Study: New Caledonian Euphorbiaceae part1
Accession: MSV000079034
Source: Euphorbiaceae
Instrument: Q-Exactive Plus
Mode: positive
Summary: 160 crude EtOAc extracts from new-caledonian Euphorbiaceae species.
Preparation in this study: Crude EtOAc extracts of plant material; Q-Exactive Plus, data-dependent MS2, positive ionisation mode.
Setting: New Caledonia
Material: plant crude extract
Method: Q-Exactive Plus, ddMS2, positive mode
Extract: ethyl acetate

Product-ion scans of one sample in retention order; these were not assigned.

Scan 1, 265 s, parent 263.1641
data = {69.0340: 100, 81.0703: 7, 93.0702: 10, 95.0857: 7, 105.0701: 8, 107.0856: 12, 119.0856: 24, 133.1010: 7, 135.0802: 11, 145.1008: 7, 147.0802: 21, 159.1166: 7, 161.1323: 11, 179.1062: 7, 185.1322: 15, 203.1427: 13, 213.1269: 10, 231.1377: 24}

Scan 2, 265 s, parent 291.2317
data = {81.0703: 40, 95.0859: 67, 107.0857: 17, 109.1014: 37, 119.0855: 13, 121.1012: 27, 123.1169: 28, 133.1011: 19, 135.1167: 24, 137.1324: 17, 147.1166: 16, 149.1324: 30, 161.1324: 18, 163.1481: 13, 175.1479: 17, 189.1635: 15, 245.2261: 100, 246.2296: 13}

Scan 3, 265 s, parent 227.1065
data = {55.0546: 1, 97.1013: 2, 125.0960: 2, 157.1007: 1, 171.1163: 2, 185.0960: 100, 186.0992: 11, 197.0959: 2, 199.1114: 5, 209.0961: 1, 212.0826: 1, 212.1192: 4, 227.1066: 44}

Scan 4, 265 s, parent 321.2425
data = {81.0703: 58, 93.0703: 31, 95.0859: 63, 105.0701: 28, 107.0858: 68, 109.1014: 100, 119.0855: 41, 121.1013: 64, 123.1169: 51, 133.1011: 40, 135.1168: 30, 145.1011: 38, 147.1168: 39, 159.1168: 43, 161.1323: 24, 173.1321: 30, 215.1794: 31, 229.1948: 39}

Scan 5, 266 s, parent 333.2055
data = {93.0701: 51, 95.0858: 31, 105.0700: 46, 107.0858: 90, 119.0857: 98, 121.1013: 100, 131.0854: 32, 133.1011: 46, 135.0803: 50, 145.1012: 38, 149.0961: 76, 157.1010: 32, 161.0959: 55, 165.0907: 68, 171.1168: 37, 241.1586: 35, 255.1741: 39, 333.2027: 69}

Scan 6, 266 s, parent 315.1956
data = {95.0858: 32, 107.0857: 34, 119.0857: 94, 121.1013: 38, 131.0855: 38, 133.1012: 34, 135.0805: 42, 145.1012: 31, 149.0960: 50, 157.1013: 30, 161.0960: 38, 163.0752: 90, 165.1274: 64, 241.1222: 100, 269.1897: 47, 285.1840: 31, 297.1844: 41, 315.1948: 36}

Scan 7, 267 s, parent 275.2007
data = {55.0549: 35, 67.0548: 33, 79.0547: 37, 81.0703: 38, 91.0546: 44, 93.0702: 41, 95.0859: 30, 105.0702: 66, 107.0494: 41, 107.0858: 43, 119.0857: 65, 131.0855: 28, 133.1011: 66, 145.1010: 29, 147.1168: 65, 149.0960: 49, 159.1167: 29, 275.2000: 100}

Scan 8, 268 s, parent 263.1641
data = {69.0341: 100, 81.0703: 11, 105.0700: 9, 107.0857: 24, 119.0857: 34, 135.0804: 32, 145.1012: 12, 147.0804: 23, 159.1166: 10, 161.0960: 10, 161.1324: 12, 173.0961: 10, 175.1481: 9, 185.1324: 23, 203.1430: 16, 213.1270: 23, 231.1377: 58, 263.1639: 30}

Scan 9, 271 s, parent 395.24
data = {57.0705: 3, 69.0703: 2, 85.0652: 1, 95.0861: 2, 96.0811: 3, 98.0967: 100, 99.1000: 4, 159.1166: 2, 182.1538: 19, 235.1299: 3, 277.1782: 2, 311.1171: 54, 312.1225: 6, 319.1858: 1, 335.2193: 9, 361.2345: 2, 363.2142: 2, 395.2416: 10}

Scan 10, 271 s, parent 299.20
data = {107.0856: 16, 109.1014: 15, 119.0856: 15, 133.1009: 14, 145.1010: 82, 159.0803: 17, 161.0960: 21, 171.1165: 15, 197.1322: 18, 199.1114: 15, 215.1428: 61, 217.1218: 17, 225.1275: 17, 239.1790: 18, 243.1375: 38, 255.1740: 20, 281.1894: 26, 299.1999: 100}

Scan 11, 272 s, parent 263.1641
data = {69.0341: 100, 81.0704: 14, 93.0702: 11, 107.0858: 24, 119.0856: 34, 135.0804: 29, 145.1013: 13, 147.0803: 22, 159.1167: 11, 161.0959: 11, 161.1323: 17, 173.0962: 13, 185.1325: 25, 203.1430: 20, 213.1272: 25, 231.1378: 56, 249.1488: 11, 263.1637: 25}

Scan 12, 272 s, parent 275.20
data = {67.0548: 33, 71.0861: 43, 81.0704: 42, 91.0546: 40, 93.0703: 40, 95.0859: 50, 105.0701: 54, 107.0493: 36, 107.0858: 46, 119.0856: 45, 133.1012: 58, 145.1012: 43, 147.1169: 40, 159.1168: 77, 161.0960: 51, 187.1117: 56, 257.1901: 37, 275.2001: 100}

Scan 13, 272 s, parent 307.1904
data = {55.0548: 13, 57.0343: 20, 79.0547: 12, 81.0703: 34, 83.0496: 71, 91.0545: 13, 93.0703: 22, 95.0859: 24, 105.0701: 19, 107.0493: 14, 107.0858: 19, 111.0442: 100, 119.0856: 21, 121.1012: 15, 133.1007: 19, 135.0801: 17, 145.1009: 13, 147.1165: 12}

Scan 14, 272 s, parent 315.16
data = {95.0859: 18, 157.0646: 6, 173.0960: 21, 175.0752: 20, 187.0755: 5, 189.0909: 9, 199.0753: 30, 201.0910: 6, 203.1067: 11, 213.0907: 10, 215.1065: 15, 227.1428: 20, 229.1219: 5, 269.1533: 100, 270.1570: 12, 287.1638: 10, 297.1486: 5, 315.1592: 55}

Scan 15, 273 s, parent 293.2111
data = {55.0549: 18, 67.0549: 26, 69.0705: 20, 71.0861: 52, 79.0547: 17, 81.0703: 29, 93.0703: 32, 95.0495: 33, 95.0859: 30, 99.0808: 25, 107.0494: 29, 119.0854: 17, 133.1012: 21, 145.1011: 18, 151.1116: 100, 161.0961: 23, 163.1116: 35, 177.1270: 34}

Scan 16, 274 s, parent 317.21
data = {60.0451: 45, 81.0704: 55, 95.0858: 65, 107.0858: 74, 109.1013: 44, 119.0857: 64, 159.1168: 42, 161.0958: 45, 165.0911: 41, 167.0702: 41, 169.1007: 51, 171.1168: 42, 197.1324: 47, 199.1113: 43, 221.1322: 48, 270.1566: 63, 299.1997: 52, 317.2102: 100}

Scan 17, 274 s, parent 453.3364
data = {81.0703: 52, 95.0858: 100, 107.0857: 82, 109.1013: 81, 119.0856: 78, 121.1012: 70, 133.1010: 62, 135.1167: 49, 145.1010: 62, 147.1166: 68, 149.1324: 56, 159.1166: 64, 161.1323: 53, 173.1322: 53, 175.1478: 46, 187.1479: 67, 189.1636: 49, 201.1635: 84}

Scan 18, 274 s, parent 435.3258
data = {81.0703: 58, 95.0858: 88, 107.0857: 88, 109.1013: 89, 119.0855: 100, 121.1012: 68, 133.1011: 48, 135.1166: 48, 145.1009: 51, 147.1166: 61, 149.1323: 48, 159.1167: 53, 173.1322: 60, 175.1481: 45, 187.1478: 45, 201.1635: 66, 389.3196: 75, 435.3252: 72}

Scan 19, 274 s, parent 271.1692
data = {69.0704: 3, 83.0495: 5, 97.0650: 14, 104.0708: 5, 119.0857: 3, 145.1010: 10, 159.0803: 12, 169.1010: 27, 183.1166: 4, 185.0959: 5, 197.1322: 4, 211.1122: 4, 211.1478: 6, 213.1272: 6, 225.1636: 3, 235.1478: 3, 253.1582: 3, 271.1689: 100}

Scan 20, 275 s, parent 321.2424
data = {63.8955: 56, 81.0702: 53, 93.0702: 48, 95.0858: 87, 107.0859: 77, 109.1014: 67, 119.0858: 46, 121.1012: 52, 123.1168: 67, 135.1166: 50, 147.1169: 41, 161.1318: 39, 177.1271: 45, 203.1431: 65, 273.2209: 96, 285.2206: 100, 303.2317: 98, 321.2419: 57}

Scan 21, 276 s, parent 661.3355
data = {66.9690: 1, 85.0062: 1, 114.0912: 2, 223.0211: 1, 237.9296: 1, 260.1021: 1, 325.1414: 2, 327.1553: 4, 341.1722: 40, 342.1742: 2, 343.1514: 100, 344.1546: 11, 346.6946: 1, 661.3282: 5}

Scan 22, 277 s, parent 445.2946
data = {109.1014: 39, 119.0857: 38, 121.1012: 60, 133.1009: 23, 135.1166: 24, 137.0958: 21, 145.1008: 28, 159.1164: 22, 161.0961: 34, 161.1327: 21, 163.1116: 26, 175.1475: 26, 177.1271: 28, 203.1427: 42, 221.1534: 21, 249.1479: 100, 273.1837: 20, 348.2141: 35}

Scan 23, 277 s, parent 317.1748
data = {69.0704: 9, 111.0807: 4, 161.0957: 4, 189.0909: 8, 197.0954: 3, 201.0908: 100, 202.0942: 8, 210.1034: 4, 215.1066: 7, 221.1328: 3, 224.1193: 8, 225.1271: 27, 239.1428: 36, 240.1461: 4, 243.1013: 29, 243.1376: 4, 244.1048: 4, 267.1376: 4}

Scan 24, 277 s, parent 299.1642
data = {81.0703: 4, 97.0651: 7, 111.0806: 100, 112.0838: 4, 145.1011: 4, 173.0959: 4, 175.0752: 16, 197.0961: 3, 201.0907: 8, 203.1068: 3, 225.0911: 14, 225.1265: 11, 239.1063: 5, 239.1428: 7, 242.0935: 5, 257.1167: 9, 267.1375: 4, 299.1641: 20}

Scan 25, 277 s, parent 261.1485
data = {93.0703: 33, 117.0700: 67, 121.0648: 85, 131.0853: 26, 135.0803: 27, 145.0646: 29, 145.1008: 33, 157.1011: 45, 159.0803: 45, 159.1165: 27, 173.0959: 100, 173.1319: 28, 175.1113: 37, 183.1165: 71, 187.0750: 56, 201.1273: 98, 211.1117: 51, 229.1217: 41}

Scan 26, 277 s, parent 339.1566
data = {67.0548: 3, 67.9993: 3, 81.0703: 8, 95.0860: 7, 109.1012: 6, 118.0052: 3, 121.1010: 3, 127.0494: 3, 135.1167: 4, 182.8526: 3, 277.0327: 3, 339.1565: 100}

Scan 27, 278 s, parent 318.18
data = {69.0705: 10, 111.0807: 5, 161.0958: 3, 175.0753: 3, 189.0910: 8, 197.0960: 4, 201.0909: 100, 202.0943: 24, 210.1035: 4, 215.1067: 6, 224.1193: 9, 225.1270: 28, 226.1305: 9, 239.1429: 33, 240.1463: 13, 243.1014: 26, 243.1377: 3, 244.1051: 10}

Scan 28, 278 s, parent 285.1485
data = {97.0652: 76, 171.0804: 22, 173.0960: 33, 175.0753: 100, 187.0755: 20, 189.0909: 35, 199.1118: 40, 201.0909: 67, 213.1274: 21, 225.0917: 23, 225.1271: 36, 239.1430: 36, 241.1222: 81, 242.1282: 25, 243.1379: 43, 257.1535: 90, 267.1379: 24, 285.1483: 23}

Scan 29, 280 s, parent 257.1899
data = {55.0549: 13, 57.0705: 10, 69.0704: 22, 83.0860: 16, 95.0857: 9, 97.1015: 17, 121.0649: 35, 147.0803: 30, 159.0802: 28, 161.0959: 57, 173.0960: 100, 174.0996: 9, 175.1117: 22, 187.1115: 53, 201.1272: 34, 215.1431: 11, 240.0966: 21, 257.1898: 27}

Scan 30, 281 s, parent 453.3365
data = {95.0859: 45, 107.0857: 38, 109.1013: 33, 119.0856: 63, 121.1012: 33, 133.1013: 41, 135.1168: 26, 145.1009: 37, 147.1166: 37, 159.1167: 39, 161.1323: 32, 173.1326: 26, 175.1477: 26, 177.1636: 37, 187.1479: 65, 189.1636: 68, 201.1636: 100, 205.1584: 66}

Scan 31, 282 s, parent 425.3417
data = {95.0858: 84, 105.0701: 45, 107.0857: 81, 109.1013: 49, 119.0857: 68, 121.1013: 76, 133.1011: 62, 135.1169: 55, 145.1011: 48, 147.1167: 93, 159.1166: 56, 161.1322: 39, 175.1477: 41, 177.1631: 40, 187.1481: 84, 189.1634: 44, 201.1637: 100, 205.1584: 56}

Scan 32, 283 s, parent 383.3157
data = {57.0705: 50, 67.0548: 57, 69.0704: 39, 71.0861: 43, 79.0547: 22, 81.0703: 89, 83.0860: 35, 85.1016: 42, 93.0702: 43, 95.0858: 100, 97.1015: 38, 107.0858: 32, 109.1014: 47, 121.1012: 48, 135.1168: 27, 139.1116: 21, 211.2056: 25, 347.2936: 23}

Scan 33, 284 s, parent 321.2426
data = {63.9254: 7, 69.0704: 3, 81.0703: 8, 93.0702: 3, 95.0856: 7, 107.0856: 4, 109.1013: 7, 119.0858: 3, 121.1012: 4, 123.1168: 22, 133.1010: 3, 135.0804: 3, 137.0959: 8, 147.1169: 3, 151.1115: 100, 152.1147: 5, 285.2205: 3, 321.2417: 82}

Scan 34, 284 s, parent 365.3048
data = {57.0706: 56, 67.0548: 64, 69.0705: 50, 71.0861: 49, 79.0546: 27, 81.0704: 94, 83.0860: 47, 85.1016: 38, 93.0702: 60, 95.0859: 100, 97.1015: 52, 107.0858: 46, 109.1014: 51, 119.0856: 25, 121.1013: 56, 125.0962: 37, 135.1167: 28, 347.2940: 32}

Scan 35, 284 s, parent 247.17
data = {81.0704: 10, 91.0547: 7, 93.0703: 9, 95.0858: 21, 105.0701: 26, 107.0858: 9, 117.0700: 11, 119.0858: 12, 131.0855: 21, 133.0648: 9, 145.1011: 26, 159.1168: 26, 161.1324: 22, 187.1481: 100, 188.1512: 10, 197.1324: 12, 215.1429: 25, 247.1692: 9}

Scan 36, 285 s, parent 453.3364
data = {95.0858: 52, 105.0702: 25, 107.0858: 45, 109.1015: 37, 119.0856: 51, 121.1010: 47, 133.1013: 48, 135.1168: 40, 145.1011: 50, 147.1166: 40, 159.1166: 46, 161.1318: 30, 173.1318: 37, 175.1479: 33, 187.1479: 60, 189.1635: 65, 201.1635: 100, 205.1585: 52}

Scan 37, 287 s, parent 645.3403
data = {239.1047: 2, 255.1356: 5, 256.1401: 1, 309.1470: 4, 310.1507: 1, 323.1618: 6, 324.1683: 3, 325.1754: 2, 326.1494: 3, 327.1565: 49, 328.1599: 16, 341.1724: 100, 342.1758: 39, 343.1785: 2, 627.3268: 4, 628.3339: 4, 645.3388: 4}

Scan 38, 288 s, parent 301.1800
data = {55.0549: 20, 81.0705: 16, 95.0860: 15, 115.0756: 20, 121.0649: 24, 133.1011: 16, 171.0806: 28, 173.0963: 33, 185.0962: 100, 187.1117: 15, 199.1118: 38, 225.1275: 18, 227.1077: 40, 227.1428: 94, 241.1587: 35, 251.1431: 18, 269.1531: 24, 301.1801: 37}

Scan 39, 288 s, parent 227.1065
data = {143.0857: 2, 157.1011: 2, 171.0802: 2, 171.1165: 2, 181.1015: 1, 183.1168: 1, 184.0881: 2, 185.0961: 100, 186.0995: 10, 197.0967: 2, 198.1031: 1, 199.1117: 7, 199.1478: 2, 209.0959: 5, 209.1320: 2, 212.1193: 8, 227.1068: 71}

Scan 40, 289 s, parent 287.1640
data = {55.0551: 25, 81.0706: 27, 95.0864: 24, 121.0653: 36, 171.0805: 32, 173.0964: 52, 185.0963: 100, 187.1121: 81, 189.0911: 23, 199.1120: 55, 199.1485: 22, 227.1080: 32, 227.1432: 78, 231.1022: 20, 241.1593: 23, 245.1541: 24, 269.1544: 31, 287.1652: 54}

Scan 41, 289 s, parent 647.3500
data = {255.1359: 6, 256.1385: 3, 309.1450: 4, 310.1506: 5, 323.1624: 4, 324.1673: 7, 325.1729: 4, 326.1469: 4, 327.1568: 47, 328.1605: 44, 329.1644: 10, 341.1728: 87, 342.1763: 100, 343.1800: 20, 447.1758: 6, 628.3350: 8, 629.3317: 4, 647.3426: 6}

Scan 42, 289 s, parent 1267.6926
data = {255.1365: 3, 309.1457: 3, 323.1629: 4, 326.1485: 2, 327.1572: 54, 328.1607: 5, 341.1729: 100, 342.1766: 9, 595.2935: 1, 627.3299: 9, 628.3339: 2, 645.3411: 23, 646.3444: 5}

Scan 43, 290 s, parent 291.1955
data = {55.0549: 40, 67.0549: 48, 71.0861: 52, 79.0547: 43, 81.0704: 73, 91.0546: 35, 93.0702: 59, 95.0859: 66, 107.0494: 100, 107.0858: 50, 111.0806: 52, 119.0858: 41, 121.0650: 35, 163.1117: 76, 177.1273: 37, 179.1065: 59, 245.1899: 48, 291.1945: 74}

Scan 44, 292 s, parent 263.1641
data = {93.0702: 15, 97.0651: 17, 111.0806: 100, 119.0857: 16, 123.0805: 21, 131.0855: 27, 135.0804: 14, 143.0855: 15, 157.1010: 16, 159.1167: 19, 177.1272: 74, 185.1323: 81, 191.1065: 16, 195.1166: 14, 203.1430: 42, 213.1271: 31, 231.1378: 47, 263.1635: 25}

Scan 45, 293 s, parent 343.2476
data = {57.0342: 46, 57.0706: 65, 67.0548: 61, 69.0705: 81, 71.0861: 36, 81.0704: 88, 83.0860: 100, 93.0702: 42, 95.0859: 93, 97.0651: 39, 97.1015: 67, 107.0858: 46, 109.1014: 69, 121.1013: 72, 123.1169: 42, 125.0961: 38, 135.1169: 71, 149.1323: 53}

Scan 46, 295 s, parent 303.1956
data = {81.0703: 41, 83.0496: 83, 93.0703: 42, 95.0859: 56, 105.0702: 36, 107.0858: 100, 109.1014: 56, 119.0857: 69, 121.1013: 64, 133.1011: 50, 135.0804: 74, 135.1168: 36, 145.1011: 54, 147.1167: 84, 159.1168: 45, 161.1323: 75, 187.1480: 41, 285.2209: 35}

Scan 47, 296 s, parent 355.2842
data = {55.0550: 31, 57.0342: 18, 57.0706: 59, 67.0548: 43, 69.0705: 68, 71.0861: 60, 81.0704: 100, 83.0860: 56, 85.1017: 26, 95.0859: 92, 97.1015: 47, 107.0859: 16, 109.1014: 51, 121.1012: 16, 123.1169: 26, 133.1012: 18, 141.1272: 16, 155.1429: 18}

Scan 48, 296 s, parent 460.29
data = {119.0858: 2, 138.0526: 44, 139.0563: 4, 205.1564: 5, 230.1514: 2, 249.1458: 9, 250.1495: 2, 277.1160: 21, 278.1183: 4, 316.2249: 17, 317.2281: 6, 345.2163: 5, 362.2304: 100, 363.2336: 37, 364.2357: 3, 431.2882: 10, 432.2913: 5, 460.2873: 39}

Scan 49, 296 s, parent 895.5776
data = {138.0526: 8, 277.1160: 6, 316.2251: 3, 344.2197: 1, 345.2153: 2, 362.2304: 25, 363.2336: 3, 431.2884: 5, 459.2832: 100, 460.2865: 15}

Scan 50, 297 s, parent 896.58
data = {63.9453: 1, 138.0525: 9, 249.1457: 1, 277.1156: 7, 278.1185: 1, 316.2245: 4, 345.2154: 2, 362.2299: 28, 363.2335: 8, 431.2881: 6, 432.2913: 2, 459.2827: 100, 460.2860: 38, 461.2885: 4}

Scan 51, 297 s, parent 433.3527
data = {57.0707: 44, 67.0549: 58, 69.0704: 39, 71.0861: 41, 81.0704: 92, 83.0861: 30, 93.0704: 43, 95.0859: 100, 97.1016: 23, 105.0702: 23, 107.0858: 42, 109.1012: 40, 119.0861: 26, 121.1013: 70, 133.1012: 24, 135.1165: 53, 139.1117: 21, 361.3104: 25}

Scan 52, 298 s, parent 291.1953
data = {67.0549: 13, 71.0861: 100, 81.0703: 19, 93.0703: 15, 95.0495: 20, 95.0859: 25, 99.0808: 79, 107.0493: 16, 107.0859: 16, 135.0803: 13, 149.0963: 13, 151.1116: 23, 175.1117: 20, 177.0910: 17, 179.1068: 14, 193.1222: 35, 245.1896: 18, 291.1953: 19}

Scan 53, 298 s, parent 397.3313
data = {57.0706: 41, 67.0548: 46, 69.0705: 40, 71.0860: 43, 79.0547: 21, 81.0703: 85, 83.0860: 34, 85.1016: 31, 93.0703: 43, 95.0859: 100, 97.1015: 27, 107.0857: 35, 109.1013: 43, 119.0855: 22, 121.1013: 50, 133.1014: 20, 135.1167: 36, 147.1168: 18}

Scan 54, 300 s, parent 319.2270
data = {81.0705: 24, 85.0653: 22, 95.0859: 63, 107.0859: 44, 109.1014: 34, 119.0859: 26, 121.1013: 58, 133.1013: 46, 135.1170: 24, 145.1013: 29, 147.1171: 33, 157.1011: 26, 159.1167: 22, 185.1323: 22, 241.1952: 84, 259.2061: 60, 283.2053: 37, 301.2161: 100}

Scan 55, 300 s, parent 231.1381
data = {69.0705: 10, 81.0703: 10, 93.0703: 10, 95.0859: 100, 105.0703: 9, 107.0857: 7, 109.1014: 22, 119.0857: 8, 121.0650: 38, 121.1013: 13, 133.0648: 19, 149.0597: 41, 161.0596: 35, 171.1168: 7, 175.0752: 10, 185.1327: 12, 203.1430: 7, 231.1379: 58}

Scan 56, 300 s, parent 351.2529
data = {67.0548: 36, 79.0547: 37, 81.0704: 48, 93.0702: 72, 95.0858: 48, 105.0701: 46, 107.0858: 53, 119.0856: 64, 121.1013: 53, 133.1012: 62, 135.1167: 55, 145.1010: 29, 147.1167: 84, 149.1323: 30, 159.1167: 38, 161.1323: 56, 171.1172: 27, 259.2054: 100}

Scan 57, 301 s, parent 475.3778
data = {69.0704: 7, 95.0857: 14, 107.0860: 10, 109.1013: 16, 119.0859: 9, 121.1010: 15, 123.1165: 9, 127.1119: 10, 133.1012: 8, 135.1167: 13, 147.1168: 11, 149.0961: 9, 149.1320: 9, 161.1326: 11, 243.1748: 8, 335.2579: 18, 457.3669: 7, 475.3780: 100}

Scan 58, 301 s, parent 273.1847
data = {55.0549: 15, 83.0860: 23, 95.0859: 16, 109.1014: 13, 121.0648: 15, 147.0803: 43, 161.0960: 47, 171.0803: 12, 173.0963: 24, 175.1115: 18, 185.0960: 53, 187.1116: 100, 189.1269: 14, 199.1116: 26, 201.1276: 14, 215.1427: 17, 255.1741: 26, 273.1841: 18}

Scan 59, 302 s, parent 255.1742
data = {81.0704: 10, 95.0859: 31, 109.1015: 23, 121.0648: 17, 135.0804: 10, 147.0804: 46, 159.0804: 18, 161.0960: 40, 171.0803: 31, 173.0961: 22, 185.0960: 100, 186.0997: 11, 187.1114: 10, 199.1116: 80, 213.1272: 46, 226.1349: 20, 227.1424: 14, 255.1741: 80}

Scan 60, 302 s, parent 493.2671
data = {72.0815: 2, 120.0808: 5, 123.1167: 2, 138.0522: 22, 205.1565: 4, 214.0466: 2, 230.1512: 2, 249.1467: 8, 311.0999: 28, 312.1031: 2, 345.2150: 2, 350.2085: 25, 351.2117: 4, 378.2026: 5, 396.2140: 100, 397.2169: 16, 465.2747: 6, 493.2657: 59}

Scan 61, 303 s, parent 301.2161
data = {83.0496: 100, 93.0703: 34, 95.0859: 43, 107.0858: 60, 109.1014: 38, 119.0856: 42, 121.1013: 43, 133.1010: 44, 135.0805: 42, 137.0963: 31, 145.1012: 32, 147.1168: 32, 159.1166: 31, 163.1112: 29, 189.1268: 31, 203.1429: 35, 283.2054: 35, 301.2153: 99}

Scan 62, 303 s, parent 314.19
data = {69.0704: 4, 147.0804: 4, 160.0880: 4, 173.0961: 5, 185.0961: 18, 187.1116: 5, 199.1117: 60, 200.1155: 6, 211.1121: 3, 213.1273: 15, 214.1350: 20, 225.1274: 4, 227.1067: 9, 227.1424: 8, 241.1586: 100, 242.1629: 12, 281.1536: 3, 283.0602: 6}

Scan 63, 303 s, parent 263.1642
data = {81.0704: 41, 95.0859: 68, 97.0651: 45, 105.0701: 23, 107.0858: 29, 109.1015: 30, 119.0857: 34, 133.0648: 24, 157.1010: 25, 159.1169: 28, 161.0596: 68, 161.1322: 35, 177.1273: 74, 185.1324: 97, 189.1273: 27, 203.1430: 60, 213.1271: 36, 231.1378: 100}

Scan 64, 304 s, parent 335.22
data = {69.0705: 4, 81.0703: 12, 85.0654: 4, 93.0702: 7, 95.0860: 18, 105.0702: 4, 107.0856: 4, 109.1016: 14, 119.0856: 5, 121.1016: 7, 131.0858: 4, 133.1012: 5, 135.1172: 4, 147.1176: 4, 163.1486: 4, 193.0833: 4, 256.9987: 4, 335.2195: 100}

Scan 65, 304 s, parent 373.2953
data = {55.0550: 42, 57.0342: 21, 57.0706: 62, 67.0548: 52, 69.0705: 79, 71.0862: 66, 81.0704: 100, 83.0861: 58, 85.1018: 21, 93.0702: 17, 95.0860: 95, 97.1015: 42, 107.0860: 18, 109.1015: 59, 121.1012: 18, 123.1170: 23, 133.1012: 18, 141.1273: 16}

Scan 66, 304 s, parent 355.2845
data = {55.0550: 27, 57.0342: 16, 57.0706: 63, 67.0549: 46, 69.0705: 56, 71.0861: 90, 81.0704: 93, 83.0860: 56, 85.1017: 30, 93.0703: 15, 95.0860: 100, 97.1015: 39, 109.1014: 44, 121.1013: 15, 123.1170: 27, 133.1012: 15, 141.1274: 26, 155.1430: 22}

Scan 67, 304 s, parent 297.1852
data = {55.0550: 40, 57.0706: 40, 67.0548: 61, 69.0705: 89, 81.0704: 68, 83.0860: 61, 95.0859: 78, 107.0857: 42, 109.1012: 59, 147.0805: 100, 149.0958: 41, 173.0958: 52, 199.1117: 52, 211.1118: 60, 213.1276: 94, 225.1271: 42, 279.1751: 51, 297.1848: 69}

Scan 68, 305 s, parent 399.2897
data = {55.0549: 40, 81.0704: 38, 93.0702: 74, 95.0858: 79, 105.0701: 32, 107.0857: 92, 109.1013: 46, 119.0856: 65, 121.1011: 74, 133.1011: 69, 145.1010: 54, 147.1167: 43, 157.1011: 47, 159.1166: 100, 161.1320: 33, 171.1165: 74, 173.1322: 56, 185.1323: 60}

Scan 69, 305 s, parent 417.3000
data = {55.0550: 22, 69.0704: 31, 81.0704: 27, 93.0703: 32, 95.0859: 100, 97.1015: 19, 105.0702: 21, 107.0857: 61, 109.1013: 31, 119.0856: 73, 121.1012: 42, 133.1013: 50, 135.1166: 21, 147.1169: 30, 159.1167: 26, 161.1324: 33, 163.1480: 21, 175.1479: 37}

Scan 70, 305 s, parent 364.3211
data = {57.0705: 2, 64.0328: 4, 70.0657: 2, 86.0603: 3, 88.0761: 8, 91.0546: 100, 92.0580: 3, 102.0915: 5, 104.0708: 2, 118.0863: 5, 212.2376: 2, 242.2476: 13, 254.2478: 3, 256.2632: 54, 257.2662: 5, 272.2580: 35, 273.2615: 4, 364.3206: 29}

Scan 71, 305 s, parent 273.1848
data = {81.0704: 23, 93.0703: 23, 95.0859: 33, 105.0700: 27, 107.0857: 40, 119.0856: 33, 131.0854: 25, 133.1011: 29, 143.0854: 34, 145.1012: 43, 157.1010: 64, 159.1167: 37, 171.1167: 54, 185.1323: 41, 199.1480: 100, 200.1540: 20, 227.1792: 29, 273.1846: 36}

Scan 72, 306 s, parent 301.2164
data = {81.0705: 33, 83.0497: 28, 93.0702: 27, 95.0859: 42, 107.0857: 48, 109.1014: 33, 119.0856: 32, 121.1012: 34, 123.0805: 25, 133.1012: 32, 135.0805: 34, 135.1167: 24, 171.1171: 26, 189.1277: 27, 213.1270: 71, 259.2053: 68, 273.2208: 30, 301.2158: 100}

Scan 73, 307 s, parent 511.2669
data = {239.1043: 2, 326.1496: 4, 341.1721: 93, 342.1755: 13, 449.2665: 4, 493.2565: 11, 494.2601: 2, 511.2667: 100}

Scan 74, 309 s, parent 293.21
data = {69.0705: 56, 81.0704: 54, 93.0703: 40, 95.0859: 50, 105.0702: 57, 107.0858: 47, 119.0857: 44, 121.1013: 47, 131.0856: 34, 133.1012: 73, 145.1011: 65, 147.1169: 57, 159.1168: 64, 187.1483: 54, 215.1431: 100, 233.1534: 64, 275.2007: 95, 293.2105: 67}
